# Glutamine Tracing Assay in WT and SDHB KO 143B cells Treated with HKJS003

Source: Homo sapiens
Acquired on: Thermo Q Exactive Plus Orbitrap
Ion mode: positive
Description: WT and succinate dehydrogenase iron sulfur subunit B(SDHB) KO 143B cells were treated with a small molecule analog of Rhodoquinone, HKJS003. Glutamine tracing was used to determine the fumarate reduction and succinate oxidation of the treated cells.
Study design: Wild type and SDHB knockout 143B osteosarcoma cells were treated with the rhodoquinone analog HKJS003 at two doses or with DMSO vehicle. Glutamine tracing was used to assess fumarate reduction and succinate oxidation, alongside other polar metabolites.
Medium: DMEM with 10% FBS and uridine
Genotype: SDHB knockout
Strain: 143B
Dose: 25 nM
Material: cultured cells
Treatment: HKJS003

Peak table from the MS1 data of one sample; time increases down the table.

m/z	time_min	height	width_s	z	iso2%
688.200	2.05	7.1e4	26	-	-
795.571	2.05	6.6e4	12	-	-
800.578	2.05	6.4e4	7	-	-
423.289	2.05	6.1e4	7	-	-
78.504	2.05	6.1e4	13	-	-
81.171	2.05	6.1e4	6	-	-
89.954	2.05	6.1e4	6	-	-
85.842	2.05	5.8e4	7	-	-
82.952	2.05	5.7e4	9	-	-
78.280	2.05	5.5e4	7	-	-
401.341	2.05	5.0e4	9	-	-
372.244	2.07	2.5e5	10	-	-
690.542	2.07	2.5e5	13	1	-
453.300	2.07	1.8e5	10	-	-
720.551	2.07	1.7e5	16	-	-
113.060	2.07	1.5e5	9	-	-
304.175	2.07	1.2e5	7	-	-
125.000	2.07	1.2e5	14	-	-
692.522	2.07	9.7e4	13	-	-
391.342	2.07	9.6e4	9	-	-
140.011	2.07	9.2e4	22	-	-
408.368	2.07	9.1e4	16	-	-
465.300	2.07	7.7e4	12	-	-
782.603	2.07	6.4e4	12	-	-
488.337	2.07	5.9e4	7	-	-
415.211	2.07	5.8e4	9	-	-
436.400	2.07	4.7e4	10	-	-
800.652	2.07	4.5e4	7	-	-
190.144	2.07	4.3e4	7	-	-
313.216	2.10	2.6e5	12	1	-
390.254	2.10	2.4e5	12	1	-
246.152	2.10	2.3e5	9	-	-
159.065	2.10	1.8e5	7	-	-
301.216	2.10	1.6e5	10	-	-
483.311	2.10	1.4e5	12	-	-
277.201	2.10	1.1e5	13	-	-
345.275	2.10	1.0e5	7	-	-
432.238	2.10	9.8e4	10	-	-
505.412	2.10	7.9e4	9	-	-
664.528	2.10	7.0e4	16	-	-
749.582	2.10	6.9e4	12	-	-
308.280	2.10	6.7e4	12	-	-
191.143	2.10	6.6e4	7	-	-
546.379	2.10	6.0e4	6	-	-
181.122	2.10	5.6e4	14	-	-
326.219	2.10	5.3e4	7	-	-
840.644	2.10	4.9e4	16	-	-
387.180	2.12	2.3e5	9	-	-
171.138	2.12	2.2e5	9	-	-
406.295	2.12	1.3e5	10	-	-
236.113	2.12	8.2e4	6	-	-
294.228	2.12	7.4e4	6	-	-
495.311	2.12	6.8e4	6	-	-
195.138	2.12	5.5e4	20	-	-
367.132	2.15	4.3e5	9	-	-
243.183	2.15	1.6e5	9	-	-
707.591	2.15	9.9e4	12	-	-
792.623	2.15	7.8e4	19	-	-
396.275	2.15	7.0e4	7	-	-
513.321	2.15	6.9e4	6	-	-
375.217	2.15	6.5e4	9	-	-
686.202	2.17	3.1e5	29	1	-
424.306	2.17	2.5e5	10	1	-
228.196	2.17	2.1e5	30	-	-
689.559	2.17	2.0e5	13	-	-
355.227	2.17	1.8e5	13	1	-
436.306	2.17	1.7e5	9	-	-
325.216	2.17	1.6e5	12	-	-
78.175	2.17	1.4e5	16	-	-
183.078	2.17	1.4e5	9	-	-
98.985	2.17	1.1e5	19	-	-
524.299	2.17	1.1e5	10	-	-
263.164	2.17	1.0e5	17	-	-
209.154	2.17	8.9e4	19	-	-
215.143	2.17	7.4e4	12	-	-
550.351	2.17	7.0e4	9	-	-
526.314	2.17	7.0e4	6	-	-
824.650	2.17	6.9e4	26	-	-
731.606	2.17	6.2e4	12	-	-
802.626	2.17	4.5e4	9	-	-
203.143	2.19	2.0e5	16	-	-
123.081	2.19	1.9e5	16	-	-
403.248	2.19	1.4e5	13	-	-
91.055	2.19	1.2e5	74	-	-
811.668	2.19	9.9e4	23	-	-
729.591	2.19	9.4e4	12	-	-
172.170	2.19	9.3e4	12	-	-
95.086	2.19	8.5e4	30	-	-
385.237	2.19	7.9e4	7	-	-
634.481	2.19	7.3e4	9	-	-
231.138	2.19	6.2e4	10	-	-
606.450	2.19	5.8e4	9	-	-
78.286	2.19	5.7e4	14	-	-
313.176	2.19	5.5e4	64	-	-
725.557	2.19	5.4e4	19	-	-
391.248	2.22	1.8e5	12	-	-
438.298	2.22	9.2e4	10	-	-
454.316	2.22	8.5e4	7	-	-
235.133	2.22	7.9e4	7	-	-
109.102	2.22	7.8e4	36	-	-
208.170	2.22	5.1e4	17	-	-
121.101	2.22	4.8e4	28	-	-
758.222	2.24	3.5e5	30	1	65
284.222	2.24	2.7e5	9	-	-
482.325	2.24	1.4e5	16	-	-
466.330	2.24	1.3e5	14	-	-
550.387	2.24	1.3e5	9	-	-
834.240	2.24	1.3e5	23	-	-
426.358	2.24	1.3e5	9	-	-
239.164	2.24	1.1e5	10	-	-
480.308	2.24	1.0e5	9	-	-
283.144	2.24	1.0e5	9	-	-
111.081	2.24	9.2e4	12	-	-
494.361	2.24	9.0e4	10	-	-
506.361	2.24	8.7e4	9	-	-
194.085	2.24	8.4e4	54	-	-
546.356	2.24	8.3e4	6	-	-
420.332	2.24	6.4e4	23	-	-
377.326	2.24	5.1e4	70	-	-
508.376	2.27	3.8e5	10	1	-
434.339	2.27	3.7e5	10	1	-
373.062	2.27	2.9e5	7	-	-
480.345	2.27	2.9e5	9	1	-
238.180	2.27	2.8e5	12	-	-
220.170	2.27	2.6e5	10	-	-
813.684	2.27	2.5e5	22	1	-
436.355	2.27	2.2e5	9	-	-
281.175	2.27	2.0e5	10	-	-
255.149	2.27	2.0e5	10	-	-
317.189	2.27	2.0e5	7	-	-
307.111	2.27	2.0e5	9	-	-
400.342	2.27	1.9e5	10	-	-
832.240	2.27	1.7e5	70	-	-
706.591	2.27	1.7e5	14	-	-
189.069	2.27	1.6e5	9	-	-
161.042	2.27	1.2e5	6	-	-
369.352	2.27	1.1e5	16	-	-
438.169	2.27	1.0e5	6	-	-
251.185	2.27	9.6e4	9	-	-
204.105	2.27	9.2e4	7	-	-
408.195	2.27	9.1e4	7	-	-
422.174	2.27	9.0e4	6	-	-
508.341	2.27	8.9e4	7	-	-
454.293	2.27	8.7e4	7	-	-
536.373	2.27	8.5e4	17	-	-
652.411	2.27	7.1e4	9	-	-
97.065	2.27	6.5e4	19	-	-
408.324	2.29	1.5e5	7	-	-
544.340	2.29	1.4e5	10	-	-
288.290	2.29	1.2e5	19	-	-
494.324	2.31	2.8e5	10	1	-
520.336	2.31	1.7e5	12	-	-
249.149	2.31	8.7e4	16	-	-
518.322	2.31	8.2e4	10	-	-
500.353	2.31	7.8e4	7	-	-
608.385	2.31	7.8e4	10	-	-
400.244	2.31	7.4e4	51	-	-
216.196	2.31	5.4e4	6	-	-
131.156	2.31	3.7e4	70	-	-
120.081	2.34	2.3e5	10	-	-
371.327	2.34	1.6e5	10	-	-
274.274	2.34	1.5e5	12	-	-
564.359	2.34	1.1e5	9	-	-
353.048	2.34	9.6e4	7	-	-
230.248	2.34	9.5e4	9	-	-
180.102	2.36	3.9e5	9	-	-
298.274	2.36	1.4e5	12	1	-
314.233	2.36	1.3e5	10	-	-
303.174	2.36	1.2e5	9	-	-
287.081	2.36	1.1e5	7	-	-
198.185	2.36	6.0e4	10	-	-
272.107	2.36	5.8e4	7	-	-
491.361	2.36	5.2e4	6	-	-
476.307	2.39	2.1e5	10	-	-
468.309	2.39	1.6e5	10	-	-
190.050	2.39	1.2e5	10	-	-
289.249	2.39	7.4e4	7	-	-
280.263	2.39	7.3e4	10	-	-
835.239	2.39	5.6e4	31	-	-
185.201	2.39	4.3e4	23	-	-
167.107	2.39	4.2e4	20	-	-
268.263	2.39	3.8e4	7	-	-
188.143	2.41	2.7e5	15	1	-
432.280	2.41	2.6e5	9	-	-
190.090	2.41	7.6e4	7	-	-
223.133	2.41	7.0e4	6	-	-
388.254	2.44	3.1e5	9	1	-
164.074	2.44	1.3e5	7	-	-
246.243	2.44	1.1e5	7	-	-
240.232	2.44	1.1e5	9	-	-
272.258	2.44	1.0e5	16	-	-
190.032	2.44	9.8e4	9	-	-
202.217	2.44	7.3e4	6	-	-
286.274	2.44	6.5e4	10	-	-
265.112	2.44	6.5e4	7	-	-
152.107	2.44	4.1e4	64	-	-
358.234	2.44	3.0e4	7	-	-
344.228	2.46	4.1e5	7	1	-
219.113	2.46	3.3e5	7	-	-
202.086	2.46	2.9e5	9	-	-
138.091	2.46	1.5e5	10	-	-
833.241	2.46	1.3e5	67	-	-
245.186	2.46	6.7e4	9	-	-
130.164	2.46	6.5e4	19	-	-
195.138	2.46	3.6e4	140	-	-
212.165	2.48	8.3e4	6	-	-
313.176	2.48	6.0e4	23	-	-
316.285	2.48	5.9e4	12	-	-
297.243	2.48	3.3e4	37	-	-
222.149	2.48	2.8e4	15	-	-
300.202	2.51	3.3e5	7	-	-
283.175	2.51	2.7e5	7	-	-
196.097	2.51	2.6e5	7	-	-
184.061	2.51	1.6e5	7	-	-
284.197	2.51	1.5e5	12	-	-
136.076	2.51	8.7e4	10	-	-
192.160	2.51	7.2e4	6	-	-
302.196	2.51	7.2e4	6	-	-
265.130	2.51	6.7e4	9	-	-
198.113	2.51	2.8e4	12	-	-
211.181	2.51	2.8e4	12	-	-
239.139	2.53	4.0e5	10	1	-
528.180	2.53	2.5e5	6	-	-
573.238	2.53	2.3e5	6	-	-
275.142	2.53	2.1e5	6	-	-
256.175	2.53	1.8e5	6	-	-
261.069	2.53	1.7e5	4	-	-
302.305	2.53	1.6e5	10	-	-
194.081	2.53	1.5e5	31	-	-
353.117	2.53	1.5e5	6	-	-
186.113	2.53	1.1e5	12	-	-
231.170	2.53	9.9e4	6	-	-
292.108	2.53	9.9e4	10	-	-
222.112	2.53	7.2e4	15	-	-
220.097	2.53	7.1e4	4	-	-
287.233	2.53	6.9e4	7	-	-
261.121	2.53	4.3e4	7	-	-
163.123	2.53	3.8e4	20	-	-
228.123	2.53	3.1e4	12	-	-
568.298	2.56	3.3e5	12	1	-
89.060	2.56	5.9e4	42	-	-
133.086	2.56	5.2e4	10	-	-
140.107	2.56	4.5e4	38	-	-
229.155	2.56	4.3e4	7	-	-
218.212	2.56	3.8e4	7	-	-
326.378	2.56	3.6e4	23	-	-
202.108	2.56	3.2e4	50	-	-
352.075	2.58	3.8e5	15	1	-
515.169	2.58	6.7e4	6	-	-
118.082	2.58	5.6e4	28	-	-
178.114	2.58	4.7e4	22	-	-
150.091	2.58	3.1e4	16	-	-
75.094	2.58	3.0e4	80	-	-
160.097	2.61	3.0e4	20	-	-
97.040	2.61	2.6e4	20	-	-
105.074	2.61	2.6e4	13	-	-
117.139	2.61	2.4e4	9	-	-
183.092	2.63	4.2e4	13	-	-
118.090	2.63	3.8e4	18	-	-
144.048	2.63	3.3e4	7	-	-
139.988	2.63	2.9e4	22	-	-
223.123	2.65	1.1e5	16	-	-
130.164	2.65	5.4e4	25	-	-
118.091	2.65	4.6e4	29	-	-
105.063	2.65	3.5e4	56	-	-
576.466	2.65	3.4e4	13	-	-
255.195	2.65	3.3e4	28	-	-
134.071	2.65	2.6e4	6	-	-
186.059	2.68	4.1e4	32	-	-
121.040	2.68	3.6e4	31	-	-
214.099	2.68	3.1e4	18	-	-
72.045	2.68	3.0e4	60	-	-
192.138	2.70	1.3e5	58	-	-
185.129	2.70	2.8e4	28	-	-
203.184	2.70	2.8e4	18	-	-
152.082	2.70	2.3e4	32	-	-
267.145	2.73	3.0e5	23	1	-
188.129	2.73	3.8e4	70	-	-
909.258	2.73	3.2e4	57	-	-
122.085	2.73	3.0e4	15	-	-
83.086	2.73	2.9e4	69	-	-
319.055	2.73	2.8e4	32	-	-
168.102	2.73	2.7e4	9	-	-
236.073	2.73	2.4e4	20	-	-
138.103	2.73	2.2e4	9	-	-
136.062	2.75	4.2e5	70	-	-
178.115	2.75	5.2e4	25	-	-
130.065	2.75	3.7e4	13	-	-
227.176	2.75	3.5e4	18	-	-
183.149	2.75	3.0e4	38	-	-
114.055	2.75	2.2e4	9	-	-
172.097	2.78	8.2e4	38	-	-
138.066	2.78	5.5e4	26	-	-
321.087	2.78	2.7e4	15	-	-
212.033	2.78	2.0e4	9	-	-
162.058	2.80	1.8e5	26	-	-
105.045	2.80	9.7e4	89	-	-
247.079	2.80	7.2e4	29	-	-
130.154	2.80	6.1e4	34	-	-
123.941	2.80	2.2e4	16	-	-
118.083	2.82	3.8e4	12	-	-
76.040	2.82	2.9e4	10	-	-
615.487	2.82	2.0e4	10	-	-
312.362	2.85	8.5e4	64	-	-
131.086	2.85	6.5e4	55	-	-
332.331	2.85	5.7e4	42	-	-
395.356	2.85	3.2e4	12	-	-
163.112	2.85	2.7e4	15	-	-
351.330	2.87	2.5e4	12	-	-
169.076	2.90	2.8e5	13	-	-
283.122	2.90	1.3e5	32	-	-
144.102	2.90	3.2e4	38	-	-
133.099	2.90	3.0e4	22	-	-
561.475	2.90	3.0e4	22	-	-
185.165	2.90	2.5e4	28	-	-
473.306	2.90	2.4e4	29	-	-
908.258	2.92	6.3e4	79	-	-
151.097	2.95	3.4e5	22	-	-
291.102	2.95	5.0e4	18	-	-
143.082	2.95	4.3e4	126	-	-
722.506	2.95	3.0e4	10	-	-
177.113	2.95	2.6e4	20	-	-
178.115	2.97	5.1e4	23	-	-
119.085	2.97	4.6e4	75	-	-
680.481	2.97	3.1e4	44	-	-
181.122	2.97	3.0e4	41	-	-
108.081	2.97	2.9e4	44	-	-
165.102	2.97	2.8e4	15	-	-
214.099	2.97	2.5e4	15	-	-
134.081	2.97	2.5e4	19	-	-
502.374	2.97	2.5e4	16	-	-
126.128	2.97	2.3e4	23	-	-
200.238	2.97	2.3e4	12	-	-
284.331	3.00	6.7e4	41	-	-
171.186	3.00	6.6e4	29	-	-
538.390	3.00	3.9e4	22	-	-
223.169	3.00	2.6e4	45	-	-
144.982	3.02	4.3e5	134	-	-
206.139	3.02	1.8e5	18	-	-
906.259	3.02	6.9e4	93	-	-
168.123	3.02	6.7e4	22	-	-
137.059	3.02	4.4e4	38	-	-
138.055	3.02	3.9e4	44	-	-
104.037	3.02	3.6e4	111	-	-
982.277	3.02	3.3e4	26	-	-
363.311	3.02	3.0e4	32	-	-
149.060	3.02	2.7e4	22	-	-
126.055	3.02	2.6e4	26	-	-
305.303	3.02	2.4e4	15	-	-
156.150	3.02	2.4e4	10	-	-
343.132	3.02	2.1e4	13	-	-
130.164	3.04	5.4e4	44	-	-
236.165	3.04	3.4e4	53	-	-
398.174	3.04	3.1e4	28	-	-
129.066	3.04	2.5e4	13	-	-
301.088	3.07	3.4e5	18	1	-
299.094	3.07	3.0e5	18	-	-
161.071	3.07	1.3e5	13	-	-
263.082	3.07	6.6e4	61	-	-
571.461	3.07	3.1e4	117	-	-
405.200	3.07	3.0e4	29	-	-
167.082	3.07	2.3e4	18	-	-
91.055	3.09	1.8e5	55	-	-
218.081	3.09	1.5e5	25	-	-
302.085	3.09	1.2e5	18	-	-
139.053	3.09	3.5e4	19	-	-
147.055	3.09	3.4e4	54	-	-
304.300	3.12	1.1e5	28	-	-
260.186	3.12	4.1e4	38	-	-
301.095	3.12	2.8e4	13	-	-
198.113	3.12	2.7e4	38	-	-
256.175	3.12	2.5e4	18	-	-
81.070	3.12	2.4e4	18	-	-
205.086	3.12	2.2e4	10	-	-
192.069	3.14	6.4e4	32	-	-
244.264	3.14	4.4e4	25	-	-
590.426	3.14	3.9e4	127	-	-
509.185	3.14	2.7e4	13	-	-
105.074	3.14	2.5e4	22	-	-
74.099	3.17	4.2e4	7	-	-
265.129	3.17	2.7e4	15	-	-
532.412	3.17	1.9e4	12	-	-
191.129	3.19	4.6e4	139	-	-
142.098	3.19	3.3e4	22	-	-
385.178	3.19	2.9e4	35	-	-
458.348	3.19	2.0e4	13	-	-
81.045	3.21	2.3e5	111	-	-
561.475	3.21	3.2e4	32	-	-
615.487	3.21	3.2e4	12	-	-
146.060	3.24	2.6e5	13	-	-
123.050	3.24	5.9e4	6	-	-
150.058	3.24	4.2e4	36	-	-
84.064	3.24	3.8e4	85	-	-
112.051	3.24	3.3e4	44	-	-
101.060	3.24	2.3e4	15	-	-
220.170	3.24	2.3e4	16	-	-
144.066	3.26	9.5e4	36	-	-
551.632	3.26	7.7e4	111	-	-
123.060	3.26	6.4e4	12	-	-
163.133	3.26	4.2e4	120	-	-
